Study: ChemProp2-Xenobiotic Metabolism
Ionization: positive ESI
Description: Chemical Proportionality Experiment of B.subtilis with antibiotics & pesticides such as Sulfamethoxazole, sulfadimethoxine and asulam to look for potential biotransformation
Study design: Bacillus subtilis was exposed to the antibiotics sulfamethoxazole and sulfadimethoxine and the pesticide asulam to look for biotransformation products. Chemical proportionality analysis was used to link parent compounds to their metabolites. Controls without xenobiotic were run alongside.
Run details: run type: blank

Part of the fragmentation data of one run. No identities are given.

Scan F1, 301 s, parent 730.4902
57.0707|4
74.0971|100
124.9899|3
147.1853|11
183.1626|71
185.1597|15
292.2271|6
303.3317|7

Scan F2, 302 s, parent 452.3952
57.0708|10
66.9108|4
74.0971|100
156.8537|4
303.3126|5
303.3440|5

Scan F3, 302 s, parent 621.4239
74.0971|100
147.1852|8
183.1625|43
185.1597|11

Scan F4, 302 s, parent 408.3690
57.0706|10
74.0971|100
219.1105|11

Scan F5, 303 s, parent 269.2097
75.9801|21
81.9989|26
93.0708|25
138.0410|23
163.9371|24
219.7536|100
245.8000|25
251.2012|27
259.0307|26
269.2082|97

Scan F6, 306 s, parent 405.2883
74.0971|100
183.1618|5
185.1592|8
218.2552|17
303.3243|4

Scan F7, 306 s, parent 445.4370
57.0705|11
74.0971|100
181.1911|3
202.7657|3
303.3214|6
335.7729|4

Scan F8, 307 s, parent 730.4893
74.0971|100
80.9487|3
147.1852|14
154.8855|3
183.1623|82
185.1595|19
236.1691|3
303.3454|4
504.7690|4
529.7691|3

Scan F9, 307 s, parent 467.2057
62.9823|32
74.0966|6
198.9649|91
242.9549|43
267.1579|5
303.3394|10
311.0894|39
355.0800|62
385.2906|10
467.2054|100

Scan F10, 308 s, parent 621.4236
74.0971|100
147.1858|11
183.1624|41
185.1597|10
219.0322|5
219.0585|6

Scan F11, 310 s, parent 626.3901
74.0971|16
99.0796|3
183.1629|3
217.7478|14
303.3356|5
473.3452|100

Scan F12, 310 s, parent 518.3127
57.0706|12
74.0969|64
162.9703|11
202.9620|77
218.2663|56
220.9726|100
303.3276|16
305.8288|10
333.0981|29
464.8852|14
